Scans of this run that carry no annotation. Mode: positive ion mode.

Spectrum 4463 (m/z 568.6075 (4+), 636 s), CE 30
Mz 164.1043 Int 7
Mz 168.1069 Int 8
Mz 175.0965 Int 10
Mz 177.1122 Int 100
Mz 178.1155 Int 6
Mz 193.0496 Int 50
Mz 194.0528 Int 7
Mz 199.1253 Int 41
Mz 199.6271 Int 8
Mz 207.6387 Int 14
Mz 221.1386 Int 62
Mz 221.6403 Int 10
Mz 229.6520 Int 20
Mz 237.0759 Int 77
Mz 238.0792 Int 12
Mz 239.1484 Int 7
Mz 243.1514 Int 28
Mz 243.6529 Int 7
Mz 251.6647 Int 23
Mz 256.1642 Int 8
Mz 265.1647 Int 22
Mz 270.8404 Int 12
Mz 273.6779 Int 16
Mz 283.1751 Int 12
Mz 285.5154 Int 10
Mz 285.8488 Int 6
Mz 295.6910 Int 10
Mz 300.1911 Int 12
Mz 309.1908 Int 10
Mz 314.8662 Int 7
Mz 317.7045 Int 8
Mz 327.2017 Int 9
Mz 353.2169 Int 8
Mz 371.2282 Int 6
Mz 679.4212 Int 7
Mz 723.4393 Int 7

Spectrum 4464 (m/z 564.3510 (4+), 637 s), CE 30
Mz 155.0989 Int 25
Mz 164.1044 Int 7
Mz 168.1067 Int 10
Mz 175.0964 Int 11
Mz 177.1120 Int 100
Mz 177.6134 Int 5
Mz 178.1156 Int 6
Mz 190.1196 Int 6
Mz 193.0496 Int 12
Mz 199.1252 Int 49
Mz 199.6266 Int 8
Mz 207.6387 Int 11
Mz 219.1229 Int 5
Mz 221.1385 Int 64
Mz 221.6401 Int 9
Mz 229.6516 Int 18
Mz 237.0757 Int 18
Mz 238.0791 Int 7
Mz 239.1488 Int 5
Mz 243.1513 Int 27
Mz 243.6527 Int 7
Mz 251.6647 Int 16
Mz 256.1645 Int 6
Mz 265.1646 Int 17
Mz 270.8403 Int 10
Mz 273.6775 Int 10
Mz 281.1024 Int 10
Mz 282.1050 Int 5
Mz 283.1748 Int 11
Mz 285.5160 Int 9
Mz 287.1775 Int 5
Mz 300.1910 Int 5
Mz 309.1904 Int 8
Mz 327.2012 Int 8
Mz 353.2174 Int 8
Mz 397.2424 Int 5

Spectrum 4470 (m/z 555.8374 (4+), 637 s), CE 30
Mz 153.5994 Int 3
Mz 155.0990 Int 31
Mz 155.6006 Int 5
Mz 164.1043 Int 10
Mz 166.6075 Int 4
Mz 168.1066 Int 16
Mz 168.6087 Int 4
Mz 175.0962 Int 9
Mz 175.6121 Int 3
Mz 177.1121 Int 100
Mz 177.6142 Int 7
Mz 178.1154 Int 6
Mz 190.1195 Int 6
Mz 193.0498 Int 6
Mz 197.6253 Int 3
Mz 199.1253 Int 45
Mz 199.6269 Int 10
Mz 207.6383 Int 4
Mz 219.1235 Int 5
Mz 221.1386 Int 50
Mz 221.6403 Int 8
Mz 237.0760 Int 8
Mz 238.0790 Int 3
Mz 239.1485 Int 3
Mz 243.1514 Int 17
Mz 243.6537 Int 4
Mz 250.4894 Int 3
Mz 265.1648 Int 12
Mz 281.1020 Int 4
Mz 283.1750 Int 12
Mz 309.1911 Int 5
Mz 327.2015 Int 9
Mz 353.2176 Int 5
Mz 371.2277 Int 7
Mz 415.2527 Int 6
Mz 503.3054 Int 3

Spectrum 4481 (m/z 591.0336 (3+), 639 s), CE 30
Mz 124.0806 Int 11
Mz 131.0702 Int 8
Mz 133.0858 Int 100
Mz 134.0892 Int 6
Mz 146.0941 Int 6
Mz 155.0991 Int 9
Mz 175.0964 Int 5
Mz 177.1121 Int 51
Mz 193.0496 Int 10
Mz 199.1250 Int 14
Mz 205.1073 Int 15
Mz 207.6387 Int 7
Mz 221.1386 Int 27
Mz 221.6395 Int 6
Mz 229.6518 Int 14
Mz 237.0759 Int 9
Mz 243.1519 Int 11
Mz 243.6499 Int 10
Mz 249.1327 Int 5
Mz 251.6645 Int 12
Mz 265.1642 Int 8
Mz 265.6620 Int 8
Mz 273.6776 Int 9
Mz 283.1745 Int 6
Mz 285.5161 Int 5
Mz 295.6913 Int 5
Mz 343.1654 Int 11
Mz 570.6865 Int 6
Mz 576.0286 Int 9
Mz 576.3620 Int 13
Mz 585.3581 Int 6
Mz 585.6943 Int 7
Mz 591.0354 Int 7
Mz 723.4380 Int 5
Mz 767.4700 Int 8
Mz 767.9667 Int 5

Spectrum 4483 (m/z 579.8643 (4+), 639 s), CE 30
Mz 164.1045 Int 6
Mz 168.1069 Int 9
Mz 175.0968 Int 8
Mz 177.1122 Int 100
Mz 178.1154 Int 7
Mz 190.1201 Int 6
Mz 199.1252 Int 38
Mz 199.6272 Int 7
Mz 205.1068 Int 5
Mz 207.6388 Int 12
Mz 219.1227 Int 5
Mz 221.1386 Int 66
Mz 221.6401 Int 9
Mz 229.6519 Int 17
Mz 239.1477 Int 5
Mz 243.1516 Int 32
Mz 243.6528 Int 8
Mz 251.6650 Int 17
Mz 256.1653 Int 8
Mz 265.1647 Int 20
Mz 270.8405 Int 11
Mz 271.1745 Int 5
Mz 273.6780 Int 11
Mz 283.1754 Int 10
Mz 285.5157 Int 11
Mz 285.8496 Int 6
Mz 287.1765 Int 5
Mz 295.6912 Int 7
Mz 300.1910 Int 6
Mz 309.1912 Int 8
Mz 314.8661 Int 5
Mz 317.7050 Int 5
Mz 327.2006 Int 8
Mz 353.2170 Int 8
Mz 397.2444 Int 6
Mz 723.4435 Int 5

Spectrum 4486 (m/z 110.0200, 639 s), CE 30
Mz 67.8205 Int 100
Mz 67.8245 Int 31
Mz 96.0560 Int 18
Mz 97.4212 Int 36
Mz 97.4276 Int 32
Mz 100.3129 Int 15

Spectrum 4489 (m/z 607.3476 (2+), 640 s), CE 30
Mz 87.0442 Int 13
Mz 88.0231 Int 4
Mz 89.0598 Int 58
Mz 102.0674 Int 3
Mz 110.0362 Int 17
Mz 117.0912 Int 3
Mz 124.0808 Int 3
Mz 131.0704 Int 3
Mz 133.0859 Int 40
Mz 149.0235 Int 24
Mz 177.1122 Int 15
Mz 193.0496 Int 100
Mz 194.0528 Int 7
Mz 199.1257 Int 4
Mz 207.6390 Int 3
Mz 221.1387 Int 6
Mz 229.6517 Int 4
Mz 237.0759 Int 84
Mz 238.0794 Int 6
Mz 243.1521 Int 3
Mz 251.6647 Int 3
Mz 281.1019 Int 7
Mz 303.6612 Int 2
Mz 325.1277 Int 6
Mz 369.1541 Int 5
Mz 589.8307 Int 4
Mz 598.8348 Int 10
Mz 599.3375 Int 4
Mz 607.3502 Int 9
Mz 943.5707 Int 3
Mz 960.5977 Int 7
Mz 961.6022 Int 3
Mz 1004.6193 Int 4

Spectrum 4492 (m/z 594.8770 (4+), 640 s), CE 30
Mz 175.0968 Int 11
Mz 177.1122 Int 100
Mz 178.1151 Int 8
Mz 199.1250 Int 41
Mz 199.6271 Int 10
Mz 207.6386 Int 15
Mz 221.1385 Int 60
Mz 221.6396 Int 8
Mz 229.6518 Int 23
Mz 243.1517 Int 27
Mz 251.6650 Int 24
Mz 265.1648 Int 19
Mz 270.8407 Int 14
Mz 273.6787 Int 15
Mz 283.1756 Int 12
Mz 285.5158 Int 11
Mz 295.6915 Int 13
Mz 300.1919 Int 10
Mz 300.5251 Int 9
Mz 305.8672 Int 11
Mz 309.1922 Int 8
Mz 314.8679 Int 8
Mz 317.7033 Int 14
Mz 320.5429 Int 8
Mz 327.2002 Int 8
Mz 329.5425 Int 9
Mz 353.2182 Int 9
Mz 586.3655 Int 15
Mz 586.6169 Int 19
Mz 586.8648 Int 11
Mz 590.6212 Int 24
Mz 590.8724 Int 35
Mz 591.1223 Int 16
Mz 679.4208 Int 8
Mz 699.4387 Int 8
Mz 775.4788 Int 8

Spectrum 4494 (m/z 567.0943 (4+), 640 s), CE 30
Mz 164.1039 Int 8
Mz 168.1068 Int 14
Mz 175.0963 Int 13
Mz 175.6124 Int 3
Mz 177.1120 Int 100
Mz 177.6138 Int 7
Mz 178.1148 Int 6
Mz 190.1192 Int 6
Mz 193.0495 Int 4
Mz 199.1252 Int 47
Mz 199.6272 Int 5
Mz 205.1070 Int 4
Mz 219.1231 Int 5
Mz 221.1385 Int 50
Mz 221.6394 Int 10
Mz 229.6519 Int 5
Mz 237.0758 Int 8
Mz 239.1485 Int 5
Mz 243.1514 Int 19
Mz 243.6520 Int 5
Mz 251.6656 Int 4
Mz 258.6540 Int 3
Mz 265.1646 Int 14
Mz 281.1026 Int 3
Mz 283.1758 Int 11
Mz 295.6907 Int 3
Mz 309.1917 Int 6
Mz 327.2032 Int 11
Mz 353.2169 Int 5
Mz 371.2278 Int 6
Mz 415.2540 Int 5
Mz 459.2814 Int 4
Mz 547.3309 Int 3
Mz 551.3356 Int 4
Mz 551.6693 Int 4
Mz 679.4163 Int 3

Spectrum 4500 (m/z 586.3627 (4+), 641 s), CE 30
Mz 168.1065 Int 8
Mz 175.0960 Int 10
Mz 177.1120 Int 100
Mz 178.1153 Int 6
Mz 190.1200 Int 6
Mz 193.0494 Int 16
Mz 194.0528 Int 5
Mz 199.1252 Int 47
Mz 199.6266 Int 7
Mz 207.6383 Int 9
Mz 221.1384 Int 59
Mz 221.6399 Int 11
Mz 229.6518 Int 16
Mz 237.0757 Int 34
Mz 238.0791 Int 12
Mz 243.1517 Int 30
Mz 243.6521 Int 9
Mz 251.6645 Int 18
Mz 252.1653 Int 5
Mz 256.1648 Int 9
Mz 265.1643 Int 19
Mz 270.8398 Int 12
Mz 273.6778 Int 11
Mz 281.1019 Int 20
Mz 282.1062 Int 7
Mz 283.1753 Int 10
Mz 285.5151 Int 10
Mz 295.6913 Int 5
Mz 300.1910 Int 9
Mz 309.1913 Int 8
Mz 325.1272 Int 6
Mz 327.2000 Int 7
Mz 353.2158 Int 9
Mz 577.3240 Int 8
Mz 872.5425 Int 5
Mz 917.5680 Int 6

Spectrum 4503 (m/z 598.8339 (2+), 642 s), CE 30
Mz 87.0441 Int 16
Mz 88.0232 Int 4
Mz 89.0597 Int 60
Mz 102.0676 Int 4
Mz 103.0390 Int 3
Mz 110.0362 Int 20
Mz 117.0908 Int 3
Mz 124.0807 Int 3
Mz 131.0702 Int 3
Mz 133.0858 Int 39
Mz 149.0234 Int 14
Mz 175.0960 Int 2
Mz 177.1121 Int 15
Mz 193.0495 Int 41
Mz 194.0529 Int 3
Mz 199.1253 Int 4
Mz 221.1385 Int 7
Mz 229.6518 Int 3
Mz 237.0758 Int 100
Mz 238.0790 Int 8
Mz 243.1512 Int 3
Mz 281.1021 Int 7
Mz 325.1295 Int 3
Mz 369.1548 Int 3
Mz 943.5694 Int 2
Mz 960.5936 Int 6

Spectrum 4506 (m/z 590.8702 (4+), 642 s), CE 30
Mz 168.1070 Int 7
Mz 175.0964 Int 6
Mz 177.1120 Int 61
Mz 178.1154 Int 5
Mz 193.0494 Int 27
Mz 199.1250 Int 24
Mz 199.6267 Int 5
Mz 207.6387 Int 8
Mz 219.1230 Int 4
Mz 221.1385 Int 41
Mz 221.6401 Int 6
Mz 229.6516 Int 15
Mz 237.0757 Int 100
Mz 238.0790 Int 15
Mz 243.1513 Int 20
Mz 243.6525 Int 5
Mz 251.6645 Int 13
Mz 256.1639 Int 6
Mz 265.1643 Int 12
Mz 270.8401 Int 8
Mz 271.1742 Int 3
Mz 273.6776 Int 8
Mz 281.1012 Int 7
Mz 283.1745 Int 7
Mz 285.5146 Int 7
Mz 295.6912 Int 6
Mz 300.1904 Int 5
Mz 309.1911 Int 5
Mz 317.7048 Int 5
Mz 327.2012 Int 5
Mz 343.1655 Int 6
Mz 353.2187 Int 6
Mz 397.2421 Int 4
Mz 576.0320 Int 3
Mz 723.4401 Int 6
Mz 767.4669 Int 4

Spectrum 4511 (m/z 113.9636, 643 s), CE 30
Mz 59.7673 Int 17
Mz 63.6306 Int 15
Mz 65.7089 Int 13
Mz 66.1514 Int 17
Mz 67.8410 Int 100
Mz 67.8450 Int 30
Mz 72.9947 Int 15
Mz 95.0076 Int 17
Mz 97.4245 Int 79
Mz 106.1212 Int 15

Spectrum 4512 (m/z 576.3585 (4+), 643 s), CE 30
Mz 164.1043 Int 8
Mz 168.1071 Int 13
Mz 175.0968 Int 15
Mz 177.1120 Int 100
Mz 191.0913 Int 9
Mz 193.0494 Int 27
Mz 199.1248 Int 41
Mz 207.6380 Int 11
Mz 219.1232 Int 9
Mz 221.1384 Int 55
Mz 221.6397 Int 9
Mz 229.6513 Int 18
Mz 235.1181 Int 9
Mz 236.6412 Int 8
Mz 237.0758 Int 45
Mz 243.1516 Int 20
Mz 243.6523 Int 8
Mz 251.6645 Int 14
Mz 258.6546 Int 14
Mz 265.1655 Int 13
Mz 273.6775 Int 13
Mz 280.6667 Int 14
Mz 281.1021 Int 18
Mz 283.1759 Int 13
Mz 295.6910 Int 11
Mz 309.1906 Int 9
Mz 325.1281 Int 34
Mz 327.2017 Int 8
Mz 353.2166 Int 10
Mz 567.8427 Int 8
Mz 568.0973 Int 12
Mz 572.1020 Int 17
Mz 572.3519 Int 20
Mz 572.6041 Int 7
Mz 689.4271 Int 7
Mz 828.5163 Int 7

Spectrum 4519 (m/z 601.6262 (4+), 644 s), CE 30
Mz 168.1069 Int 9
Mz 175.0962 Int 8
Mz 177.1121 Int 100
Mz 178.1154 Int 7
Mz 190.1201 Int 5
Mz 199.1253 Int 34
Mz 199.6272 Int 8
Mz 207.6387 Int 14
Mz 221.1385 Int 57
Mz 221.6403 Int 10
Mz 229.6518 Int 23
Mz 243.1516 Int 26
Mz 251.6647 Int 21
Mz 256.1642 Int 7
Mz 265.1644 Int 18
Mz 270.8397 Int 16
Mz 273.6780 Int 16
Mz 283.1751 Int 10
Mz 285.5155 Int 10
Mz 285.8494 Int 6
Mz 291.1908 Int 6
Mz 295.6913 Int 12
Mz 299.1395 Int 7
Mz 300.1904 Int 11
Mz 305.8652 Int 6
Mz 309.1914 Int 8
Mz 314.8672 Int 5
Mz 317.7048 Int 10
Mz 327.2015 Int 9
Mz 353.2173 Int 9
Mz 397.2420 Int 5
Mz 723.4449 Int 6
Mz 767.4627 Int 5
Mz 775.4826 Int 5
Mz 828.5168 Int 6
Mz 916.5693 Int 5

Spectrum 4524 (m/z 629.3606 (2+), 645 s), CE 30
Mz 87.0440 Int 11
Mz 88.0231 Int 3
Mz 89.0597 Int 52
Mz 102.0675 Int 3
Mz 110.0361 Int 19
Mz 117.0908 Int 3
Mz 131.0699 Int 3
Mz 133.0857 Int 37
Mz 149.0233 Int 19
Mz 177.1120 Int 12
Mz 193.0493 Int 71
Mz 194.0530 Int 5
Mz 199.1252 Int 2
Mz 207.6381 Int 3
Mz 221.1384 Int 6
Mz 229.6518 Int 4
Mz 237.0756 Int 100
Mz 238.0791 Int 9
Mz 243.1513 Int 3
Mz 251.6647 Int 3
Mz 281.1018 Int 7
Mz 325.1283 Int 5
Mz 369.1541 Int 4
Mz 611.8417 Int 4
Mz 612.3444 Int 2
Mz 620.8478 Int 11
Mz 621.3480 Int 5
Mz 629.3625 Int 13
Mz 987.5951 Int 2
Mz 1004.6198 Int 9
Mz 1005.6211 Int 3
Mz 1048.6591 Int 3

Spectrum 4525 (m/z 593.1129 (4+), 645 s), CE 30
Mz 164.1040 Int 7
Mz 168.1067 Int 11
Mz 175.0963 Int 11
Mz 177.1120 Int 100
Mz 177.6137 Int 5
Mz 178.1152 Int 5
Mz 190.1199 Int 6
Mz 193.0495 Int 31
Mz 194.0527 Int 5
Mz 199.1250 Int 48
Mz 199.6267 Int 8
Mz 207.6392 Int 6
Mz 219.1232 Int 6
Mz 221.1384 Int 72
Mz 221.6400 Int 11
Mz 229.6518 Int 9
Mz 237.0757 Int 66
Mz 238.0792 Int 14
Mz 243.1515 Int 32
Mz 243.6530 Int 8
Mz 250.4891 Int 5
Mz 251.6643 Int 7
Mz 256.1631 Int 5
Mz 265.1642 Int 19
Mz 270.8401 Int 9
Mz 271.1750 Int 4
Mz 281.1014 Int 9
Mz 283.1751 Int 13
Mz 285.5154 Int 7
Mz 309.1908 Int 8
Mz 327.2004 Int 8
Mz 353.2179 Int 6
Mz 371.2275 Int 5
Mz 574.8060 Int 4
Mz 583.8124 Int 5
Mz 930.5469 Int 6

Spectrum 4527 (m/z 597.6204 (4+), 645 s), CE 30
Mz 164.1045 Int 6
Mz 168.1070 Int 11
Mz 175.0963 Int 12
Mz 177.1121 Int 100
Mz 178.1156 Int 6
Mz 190.1198 Int 6
Mz 193.0494 Int 11
Mz 199.1250 Int 47
Mz 199.6270 Int 8
Mz 207.6384 Int 12
Mz 219.1231 Int 7
Mz 221.1385 Int 70
Mz 221.6395 Int 13
Mz 229.6514 Int 18
Mz 230.1530 Int 5
Mz 237.0758 Int 18
Mz 239.1488 Int 5
Mz 243.1517 Int 30
Mz 243.6525 Int 7
Mz 251.6645 Int 19
Mz 252.1667 Int 5
Mz 256.1638 Int 5
Mz 265.1646 Int 19
Mz 270.8394 Int 10
Mz 271.1737 Int 6
Mz 273.6779 Int 11
Mz 283.1749 Int 13
Mz 285.5155 Int 17
Mz 295.6904 Int 10
Mz 300.1917 Int 7
Mz 309.1917 Int 11
Mz 327.2020 Int 8
Mz 353.2165 Int 10
Mz 397.2433 Int 6
Mz 589.8616 Int 5
Mz 594.1153 Int 11

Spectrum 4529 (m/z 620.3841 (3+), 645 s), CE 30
Mz 131.0701 Int 7
Mz 133.0857 Int 100
Mz 146.0936 Int 6
Mz 149.0233 Int 13
Mz 155.0988 Int 8
Mz 175.0962 Int 6
Mz 177.1121 Int 49
Mz 193.0494 Int 34
Mz 199.1252 Int 13
Mz 205.1070 Int 14
Mz 207.6385 Int 7
Mz 221.1384 Int 27
Mz 229.6520 Int 11
Mz 237.0758 Int 81
Mz 243.1512 Int 10
Mz 243.6497 Int 10
Mz 251.6646 Int 12
Mz 265.1642 Int 8
Mz 265.6627 Int 9
Mz 270.8404 Int 5
Mz 273.6775 Int 7
Mz 281.1016 Int 6
Mz 283.1747 Int 7
Mz 353.2168 Int 5
Mz 599.7023 Int 5
Mz 605.3766 Int 11
Mz 605.7131 Int 8
Mz 614.7097 Int 10
Mz 615.0427 Int 9
Mz 615.3795 Int 5
Mz 620.3862 Int 22
Mz 767.4698 Int 6
Mz 789.4817 Int 5
Mz 811.4933 Int 6
Mz 855.5215 Int 5
Mz 1004.6171 Int 8

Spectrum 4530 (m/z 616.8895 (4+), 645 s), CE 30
Mz 175.0967 Int 9
Mz 177.1121 Int 100
Mz 199.1251 Int 29
Mz 207.6390 Int 10
Mz 221.1385 Int 49
Mz 221.6394 Int 7
Mz 229.6517 Int 18
Mz 243.1515 Int 21
Mz 251.6645 Int 19
Mz 265.1648 Int 12
Mz 270.8398 Int 8
Mz 273.6776 Int 16
Mz 283.1750 Int 11
Mz 285.5164 Int 10
Mz 285.8491 Int 6
Mz 291.1920 Int 6
Mz 295.6905 Int 10
Mz 300.1913 Int 9
Mz 309.1912 Int 8
Mz 317.7041 Int 9
Mz 320.5422 Int 8
Mz 327.1996 Int 7
Mz 329.5421 Int 7
Mz 353.2166 Int 9
Mz 608.3790 Int 12
Mz 608.6287 Int 22
Mz 608.8762 Int 8
Mz 612.6332 Int 22
Mz 612.8843 Int 41
Mz 613.1368 Int 19
Mz 613.3842 Int 10
Mz 616.8906 Int 10
Mz 728.7941 Int 7
Mz 743.4633 Int 7
Mz 772.8212 Int 7
Mz 819.5104 Int 6

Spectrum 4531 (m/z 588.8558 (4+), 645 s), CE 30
Mz 164.1043 Int 10
Mz 166.6066 Int 4
Mz 168.1068 Int 16
Mz 175.0962 Int 14
Mz 177.1120 Int 100
Mz 177.6136 Int 5
Mz 178.1153 Int 7
Mz 190.1196 Int 10
Mz 193.0485 Int 4
Mz 197.6253 Int 4
Mz 199.1251 Int 38
Mz 199.6268 Int 6
Mz 219.1233 Int 5
Mz 221.1386 Int 56
Mz 221.6400 Int 7
Mz 237.0759 Int 15
Mz 239.1487 Int 4
Mz 243.1517 Int 17
Mz 243.6537 Int 4
Mz 250.4892 Int 4
Mz 265.1645 Int 13
Mz 265.6646 Int 3
Mz 273.6783 Int 4
Mz 283.1744 Int 11
Mz 309.1906 Int 6
Mz 327.1997 Int 7
Mz 353.2162 Int 4
Mz 371.2262 Int 6
Mz 397.2425 Int 4
Mz 415.2542 Int 3
Mz 459.2792 Int 3
Mz 503.3064 Int 4
Mz 547.3325 Int 3
Mz 583.8597 Int 6
Mz 591.3607 Int 3
Mz 723.4393 Int 3

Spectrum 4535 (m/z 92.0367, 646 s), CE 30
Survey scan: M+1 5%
Mz 52.0189 Int 100
Mz 52.1467 Int 20
Mz 67.8052 Int 78
Mz 67.8094 Int 93
Mz 89.0021 Int 70

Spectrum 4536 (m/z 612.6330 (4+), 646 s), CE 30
Mz 168.1069 Int 3
Mz 175.0969 Int 5
Mz 177.1121 Int 52
Mz 178.1154 Int 4
Mz 193.0494 Int 32
Mz 194.0527 Int 3
Mz 199.1250 Int 20
Mz 199.6273 Int 4
Mz 207.6384 Int 6
Mz 221.1385 Int 31
Mz 221.6400 Int 4
Mz 229.6515 Int 12
Mz 230.1528 Int 3
Mz 237.0757 Int 100
Mz 238.0791 Int 15
Mz 243.1513 Int 11
Mz 251.6646 Int 9
Mz 256.1638 Int 4
Mz 265.1645 Int 8
Mz 270.8396 Int 4
Mz 273.6776 Int 9
Mz 281.1016 Int 7
Mz 283.1754 Int 7
Mz 285.5151 Int 6
Mz 285.8487 Int 3
Mz 291.1920 Int 3
Mz 295.6909 Int 6
Mz 300.1912 Int 4
Mz 309.1920 Int 3
Mz 314.8659 Int 3
Mz 325.1290 Int 3
Mz 327.2002 Int 4
Mz 353.2173 Int 4
Mz 369.1549 Int 3
Mz 397.2438 Int 3
Mz 767.4743 Int 4

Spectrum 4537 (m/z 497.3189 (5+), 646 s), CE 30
Mz 175.0961 Int 10
Mz 177.1121 Int 100
Mz 177.6139 Int 7
Mz 178.1154 Int 7
Mz 190.1200 Int 9
Mz 199.1251 Int 28
Mz 199.6277 Int 9
Mz 207.6390 Int 7
Mz 212.1327 Int 4
Mz 219.1229 Int 4
Mz 221.1384 Int 39
Mz 221.6404 Int 8
Mz 229.6515 Int 7
Mz 239.1492 Int 4
Mz 243.1521 Int 17
Mz 251.6654 Int 9
Mz 256.1637 Int 3
Mz 265.1646 Int 10
Mz 270.8399 Int 6
Mz 273.6778 Int 5
Mz 283.1747 Int 9
Mz 285.5157 Int 4
Mz 295.6923 Int 5
Mz 305.8675 Int 3
Mz 309.1887 Int 5
Mz 314.8669 Int 6
Mz 327.2014 Int 6
Mz 353.2169 Int 6
Mz 371.2282 Int 4
Mz 415.2549 Int 4
Mz 459.2818 Int 3
Mz 490.5082 Int 4
Mz 503.3069 Int 4
Mz 564.3616 Int 5
Mz 591.3621 Int 4
Mz 608.3865 Int 5

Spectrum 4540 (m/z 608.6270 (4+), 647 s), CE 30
Mz 168.1069 Int 9
Mz 175.0965 Int 11
Mz 177.1121 Int 100
Mz 178.1153 Int 6
Mz 180.1019 Int 90
Mz 193.0496 Int 14
Mz 199.1252 Int 41
Mz 199.6272 Int 7
Mz 207.6391 Int 11
Mz 221.1386 Int 65
Mz 221.6399 Int 11
Mz 229.6516 Int 18
Mz 237.0760 Int 16
Mz 238.0802 Int 6
Mz 243.1512 Int 29
Mz 243.6531 Int 8
Mz 251.6648 Int 19
Mz 256.1640 Int 8
Mz 265.1647 Int 22
Mz 270.8397 Int 11
Mz 273.6779 Int 12
Mz 281.1021 Int 9
Mz 283.1747 Int 12
Mz 285.5155 Int 8
Mz 287.1377 Int 7
Mz 295.6906 Int 9
Mz 300.1905 Int 7
Mz 303.1705 Int 79
Mz 309.1918 Int 7
Mz 325.1285 Int 16
Mz 326.1314 Int 6
Mz 327.2014 Int 7
Mz 353.1239 Int 11
Mz 353.2186 Int 9
Mz 484.2440 Int 49
Mz 605.1226 Int 8

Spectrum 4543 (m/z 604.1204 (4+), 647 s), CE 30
Mz 168.1069 Int 12
Mz 175.0967 Int 11
Mz 177.1122 Int 100
Mz 177.6140 Int 7
Mz 178.1156 Int 5
Mz 190.1201 Int 8
Mz 197.6252 Int 3
Mz 199.1253 Int 46
Mz 199.6268 Int 12
Mz 207.6389 Int 6
Mz 219.1227 Int 3
Mz 221.1386 Int 57
Mz 221.6401 Int 11
Mz 222.1416 Int 4
Mz 229.6517 Int 9
Mz 239.1493 Int 4
Mz 243.1515 Int 31
Mz 243.6533 Int 9
Mz 251.6648 Int 7
Mz 256.1639 Int 4
Mz 265.1647 Int 13
Mz 265.6651 Int 4
Mz 270.8399 Int 8
Mz 273.6783 Int 3
Mz 283.1751 Int 11
Mz 285.5155 Int 7
Mz 287.1779 Int 4
Mz 309.1917 Int 8
Mz 327.2024 Int 7
Mz 353.2177 Int 6
Mz 371.2295 Int 5
Mz 397.2435 Int 4
Mz 415.2552 Int 4
Mz 459.2806 Int 3
Mz 480.1603 Int 5
Mz 635.3873 Int 3

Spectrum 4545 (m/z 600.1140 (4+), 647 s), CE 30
Mz 166.6072 Int 3
Mz 168.1067 Int 12
Mz 175.0964 Int 13
Mz 177.1121 Int 100
Mz 177.6136 Int 4
Mz 178.1155 Int 6
Mz 190.1201 Int 6
Mz 193.0495 Int 9
Mz 197.6257 Int 2
Mz 199.1250 Int 40
Mz 199.6272 Int 7
Mz 219.1223 Int 4
Mz 221.1168 Int 2
Mz 221.1384 Int 51
Mz 221.6398 Int 10
Mz 229.6531 Int 2
Mz 237.0759 Int 10
Mz 238.0789 Int 3
Mz 239.1484 Int 5
Mz 243.1518 Int 18
Mz 243.6524 Int 4
Mz 250.4885 Int 3
Mz 251.6633 Int 3
Mz 265.1643 Int 16
Mz 273.6776 Int 2
Mz 279.8391 Int 3
Mz 281.1023 Int 6
Mz 283.1755 Int 11
Mz 309.1896 Int 5
Mz 325.1275 Int 5
Mz 327.2011 Int 9
Mz 353.2164 Int 4
Mz 371.2273 Int 7
Mz 415.2550 Int 4
Mz 459.2798 Int 5
Mz 591.3547 Int 4

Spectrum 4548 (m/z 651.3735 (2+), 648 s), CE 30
Mz 97.4233 Int 2
Mz 102.0674 Int 3
Mz 110.0362 Int 19
Mz 110.5376 Int 2
Mz 117.0908 Int 3
Mz 131.0701 Int 2
Mz 133.0857 Int 40
Mz 149.0233 Int 22
Mz 177.1120 Int 14
Mz 193.0494 Int 100
Mz 194.0529 Int 7
Mz 199.1246 Int 3
Mz 207.6385 Int 2
Mz 221.1383 Int 5
Mz 229.6520 Int 5
Mz 237.0757 Int 90
Mz 238.0793 Int 7
Mz 243.1504 Int 2
Mz 251.6644 Int 4
Mz 273.6775 Int 2
Mz 281.1020 Int 9
Mz 283.1756 Int 2
Mz 325.1283 Int 6
Mz 369.1548 Int 4
Mz 413.1808 Int 3
Mz 457.7503 Int 2
Mz 633.8565 Int 4
Mz 642.8613 Int 13
Mz 643.3625 Int 7
Mz 651.3751 Int 17
Mz 1048.6465 Int 7
Mz 1049.6497 Int 3
Mz 1064.5916 Int 3
Mz 1092.6776 Int 3

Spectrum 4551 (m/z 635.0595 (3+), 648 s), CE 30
Mz 131.0703 Int 6
Mz 133.0857 Int 100
Mz 146.0936 Int 5
Mz 149.0234 Int 9
Mz 155.0989 Int 10
Mz 175.0961 Int 7
Mz 177.1120 Int 51
Mz 193.0495 Int 30
Mz 199.1251 Int 17
Mz 205.1071 Int 14
Mz 207.6382 Int 6
Mz 221.1384 Int 29
Mz 221.6380 Int 6
Mz 229.6516 Int 10
Mz 237.0757 Int 39
Mz 238.0799 Int 6
Mz 243.1515 Int 11
Mz 243.6499 Int 10
Mz 249.1334 Int 5
Mz 251.6647 Int 10
Mz 265.1647 Int 8
Mz 265.6626 Int 8
Mz 270.8394 Int 5
Mz 273.6780 Int 8
Mz 283.1747 Int 6
Mz 287.6761 Int 6
Mz 295.6907 Int 6
Mz 620.0540 Int 14
Mz 620.3879 Int 10
Mz 629.3849 Int 12
Mz 629.7196 Int 10
Mz 635.0602 Int 34
Mz 767.4677 Int 6
Mz 811.4928 Int 7
Mz 833.5024 Int 5
Mz 855.5197 Int 6

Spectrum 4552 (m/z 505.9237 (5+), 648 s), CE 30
Mz 175.0962 Int 8
Mz 177.1121 Int 100
Mz 190.1196 Int 7
Mz 199.1252 Int 41
Mz 199.6270 Int 8
Mz 207.6385 Int 11
Mz 221.1385 Int 66
Mz 221.6399 Int 10
Mz 229.6516 Int 19
Mz 243.1514 Int 23
Mz 243.6530 Int 7
Mz 251.6647 Int 17
Mz 265.1648 Int 18
Mz 270.8396 Int 14
Mz 273.6778 Int 13
Mz 283.1758 Int 10
Mz 285.5155 Int 14
Mz 291.1919 Int 7
Mz 295.6906 Int 10
Mz 300.1907 Int 11
Mz 306.6985 Int 6
Mz 309.1910 Int 8
Mz 317.7038 Int 8
Mz 327.2009 Int 6
Mz 335.2170 Int 6
Mz 339.7172 Int 7
Mz 371.2271 Int 6
Mz 499.3130 Int 11
Mz 499.5159 Int 8
Mz 503.3053 Int 7
Mz 547.3339 Int 6
Mz 591.3616 Int 7
Mz 608.3839 Int 7
Mz 635.3864 Int 7
Mz 652.4124 Int 6
Mz 696.4374 Int 7

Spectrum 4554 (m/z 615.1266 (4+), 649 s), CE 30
Mz 175.0964 Int 13
Mz 177.1121 Int 100
Mz 178.1153 Int 8
Mz 190.1194 Int 7
Mz 193.0497 Int 21
Mz 194.0532 Int 7
Mz 199.1250 Int 45
Mz 199.6268 Int 11
Mz 207.6377 Int 7
Mz 212.1336 Int 5
Mz 219.1228 Int 5
Mz 221.1385 Int 66
Mz 221.6397 Int 13
Mz 229.6516 Int 12
Mz 237.0758 Int 51
Mz 238.0792 Int 17
Mz 243.1517 Int 25
Mz 243.6524 Int 7
Mz 251.6647 Int 9
Mz 256.1652 Int 6
Mz 265.1642 Int 17
Mz 265.6652 Int 6
Mz 270.8405 Int 6
Mz 273.6780 Int 5
Mz 281.1003 Int 6
Mz 283.1752 Int 12
Mz 285.5149 Int 7
Mz 295.6909 Int 5
Mz 300.1914 Int 6
Mz 309.1900 Int 6
Mz 327.2007 Int 9
Mz 353.2173 Int 6
Mz 397.2438 Int 5
Mz 597.3211 Int 5
Mz 597.8251 Int 5
Mz 606.3290 Int 5

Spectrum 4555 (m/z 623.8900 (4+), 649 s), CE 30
Mz 175.0965 Int 10
Mz 177.1121 Int 100
Mz 177.6132 Int 5
Mz 178.1153 Int 7
Mz 190.1199 Int 7
Mz 199.1253 Int 40
Mz 199.6270 Int 6
Mz 205.1073 Int 8
Mz 207.6386 Int 14
Mz 221.1385 Int 64
Mz 221.6402 Int 12
Mz 229.6518 Int 21
Mz 239.1489 Int 6
Mz 243.1513 Int 27
Mz 243.6527 Int 9
Mz 251.6649 Int 19
Mz 256.1644 Int 8
Mz 265.1644 Int 20
Mz 270.8400 Int 12
Mz 273.6779 Int 17
Mz 283.1749 Int 12
Mz 285.5157 Int 13
Mz 295.6907 Int 10
Mz 300.1915 Int 9
Mz 305.8674 Int 6
Mz 309.1911 Int 8
Mz 314.8653 Int 5
Mz 317.7044 Int 7
Mz 327.2010 Int 7
Mz 329.5429 Int 5
Mz 353.2175 Int 7
Mz 371.2280 Int 6
Mz 397.2432 Int 6
Mz 740.4673 Int 5
Mz 828.5141 Int 5
Mz 1004.6191 Int 6

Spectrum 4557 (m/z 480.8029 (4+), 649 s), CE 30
Mz 133.0857 Int 100
Mz 134.0889 Int 6
Mz 146.0938 Int 10
Mz 149.0957 Int 6
Mz 155.0987 Int 14
Mz 164.1041 Int 4
Mz 168.1069 Int 6
Mz 175.0964 Int 7
Mz 177.1120 Int 62
Mz 178.1146 Int 5
Mz 184.0733 Int 16
Mz 199.1254 Int 22
Mz 205.1065 Int 9
Mz 207.6391 Int 6
Mz 221.1385 Int 28
Mz 221.6380 Int 6
Mz 229.6513 Int 9
Mz 239.1484 Int 5
Mz 243.1506 Int 15
Mz 243.6509 Int 12
Mz 244.1515 Int 4
Mz 249.1322 Int 4
Mz 251.6640 Int 7
Mz 265.1642 Int 8
Mz 265.6623 Int 8
Mz 273.6776 Int 5
Mz 283.1749 Int 8
Mz 285.5156 Int 3
Mz 287.6758 Int 5
Mz 295.6904 Int 4
Mz 309.1910 Int 4
Mz 327.2022 Int 5
Mz 353.2169 Int 4
Mz 547.3345 Int 5
Mz 591.3614 Int 5
Mz 635.3922 Int 6

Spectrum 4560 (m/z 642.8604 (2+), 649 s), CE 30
Mz 89.0597 Int 46
Mz 102.0674 Int 3
Mz 110.0361 Int 22
Mz 117.0910 Int 3
Mz 131.0703 Int 2
Mz 133.0857 Int 34
Mz 149.0234 Int 13
Mz 175.0969 Int 2
Mz 176.0748 Int 2
Mz 177.1121 Int 12
Mz 193.0494 Int 45
Mz 194.0529 Int 2
Mz 198.0877 Int 2
Mz 199.1247 Int 3
Mz 221.1380 Int 5
Mz 229.6514 Int 3
Mz 237.0757 Int 100
Mz 238.0789 Int 8
Mz 243.1521 Int 2
Mz 251.6647 Int 2
Mz 281.1017 Int 9
Mz 325.1284 Int 4
Mz 369.1536 Int 4
Mz 633.8516 Int 2
Mz 1048.6444 Int 5

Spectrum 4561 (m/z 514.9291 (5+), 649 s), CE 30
Mz 177.1122 Int 100
Mz 178.1156 Int 8
Mz 190.1201 Int 10
Mz 199.1251 Int 40
Mz 199.6268 Int 8
Mz 207.6386 Int 9
Mz 221.1385 Int 65
Mz 221.6405 Int 14
Mz 229.6516 Int 14
Mz 243.1515 Int 28
Mz 243.6526 Int 7
Mz 251.6645 Int 14
Mz 256.1637 Int 8
Mz 265.1642 Int 13
Mz 270.8400 Int 9
Mz 273.6776 Int 11
Mz 283.1757 Int 12
Mz 285.5149 Int 11
Mz 295.6910 Int 7
Mz 300.1903 Int 9
Mz 305.8662 Int 7
Mz 309.1900 Int 7
Mz 314.8673 Int 10
Mz 317.7048 Int 12
Mz 327.2010 Int 10
Mz 328.7108 Int 7
Mz 329.5408 Int 8
Mz 339.7163 Int 7
Mz 353.2168 Int 6
Mz 507.9185 Int 8
Mz 508.1200 Int 8
Mz 508.3224 Int 11
Mz 508.5210 Int 7
Mz 547.3347 Int 7
Mz 591.3613 Int 8
Mz 635.3909 Int 8

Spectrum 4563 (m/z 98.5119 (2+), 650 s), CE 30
Mz 51.6596 Int 7
Mz 55.0548 Int 14
Mz 56.1449 Int 6
Mz 57.0700 Int 6
Mz 57.1321 Int 7
Mz 57.9355 Int 14
Mz 59.4524 Int 6
Mz 63.5287 Int 7
Mz 70.0656 Int 17
Mz 70.3663 Int 9
Mz 70.4927 Int 6
Mz 72.9376 Int 15
Mz 79.0546 Int 19
Mz 81.0700 Int 100
Mz 87.0040 Int 24
Mz 90.9932 Int 6
Mz 93.7085 Int 7
Mz 113.9638 Int 15

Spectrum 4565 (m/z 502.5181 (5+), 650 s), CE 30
Mz 175.0960 Int 8
Mz 175.6122 Int 4
Mz 177.1120 Int 100
Mz 177.6140 Int 5
Mz 178.1157 Int 5
Mz 190.1197 Int 6
Mz 199.1251 Int 28
Mz 199.6274 Int 4
Mz 207.6390 Int 12
Mz 221.1385 Int 55
Mz 221.6397 Int 6
Mz 222.1412 Int 7
Mz 229.6514 Int 15
Mz 230.1532 Int 5
Mz 237.0755 Int 13
Mz 239.1484 Int 6
Mz 243.1512 Int 20
Mz 251.6633 Int 8
Mz 252.1643 Int 5
Mz 256.4987 Int 5
Mz 265.1634 Int 15
Mz 273.6774 Int 12
Mz 283.1748 Int 10
Mz 285.5154 Int 10
Mz 295.6908 Int 5
Mz 300.1895 Int 5
Mz 309.1915 Int 9
Mz 327.1999 Int 5
Mz 339.9709 Int 4
Mz 353.2174 Int 7
Mz 371.2286 Int 6
Mz 459.2793 Int 4
Mz 612.8790 Int 5
Mz 657.9180 Int 5
Mz 679.4281 Int 5
Mz 1160.7263 Int 4

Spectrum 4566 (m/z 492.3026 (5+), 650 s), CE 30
Mz 175.0962 Int 9
Mz 177.1121 Int 100
Mz 178.1154 Int 6
Mz 190.1207 Int 6
Mz 199.1251 Int 38
Mz 199.6271 Int 7
Mz 205.1069 Int 10
Mz 207.6382 Int 5
Mz 221.1384 Int 56
Mz 221.6399 Int 9
Mz 229.6520 Int 9
Mz 239.1492 Int 5
Mz 243.1514 Int 18
Mz 243.6511 Int 12
Mz 249.1330 Int 5
Mz 251.6641 Int 7
Mz 265.1654 Int 16
Mz 265.6625 Int 6
Mz 270.8404 Int 5
Mz 273.6776 Int 6
Mz 283.1748 Int 11
Mz 287.6751 Int 7
Mz 300.1915 Int 6
Mz 309.1897 Int 6
Mz 327.2014 Int 9
Mz 353.2181 Int 7
Mz 371.2284 Int 5
Mz 476.3012 Int 6
Mz 487.5567 Int 4
Mz 487.8054 Int 8
Mz 547.3307 Int 5
Mz 591.3636 Int 10
Mz 613.3733 Int 5
Mz 635.3898 Int 7
Mz 649.7371 Int 9
Mz 679.4163 Int 6

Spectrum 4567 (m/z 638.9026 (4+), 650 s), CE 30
Mz 177.1120 Int 100
Mz 178.1156 Int 7
Mz 199.1252 Int 28
Mz 199.6269 Int 9
Mz 207.6386 Int 11
Mz 221.1384 Int 59
Mz 221.6399 Int 11
Mz 229.6518 Int 25
Mz 243.1513 Int 22
Mz 243.6515 Int 7
Mz 251.6646 Int 21
Mz 265.1643 Int 16
Mz 270.8397 Int 8
Mz 273.6777 Int 19
Mz 283.1750 Int 12
Mz 285.5162 Int 12
Mz 295.6912 Int 9
Mz 300.1908 Int 10
Mz 305.8664 Int 8
Mz 309.1901 Int 9
Mz 314.8664 Int 7
Mz 317.7037 Int 7
Mz 320.5410 Int 8
Mz 327.2015 Int 8
Mz 335.2175 Int 7
Mz 339.7177 Int 7
Mz 353.2167 Int 8
Mz 630.3925 Int 10
Mz 630.6420 Int 18
Mz 634.6465 Int 22
Mz 634.8981 Int 45
Mz 635.1469 Int 24
Mz 635.3972 Int 11
Mz 638.9078 Int 10
Mz 743.4659 Int 7
Mz 841.5226 Int 7

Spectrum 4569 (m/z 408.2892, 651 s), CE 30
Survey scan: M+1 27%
Mz 64.9155 Int 1
Mz 73.0287 Int 1
Mz 87.0444 Int 1
Mz 89.0598 Int 2
Mz 109.9780 Int 1
Mz 133.0848 Int 1
Mz 371.2075 Int 1
Mz 408.2893 Int 100

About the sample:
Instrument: Thermo Scientific Q Exactive Plus
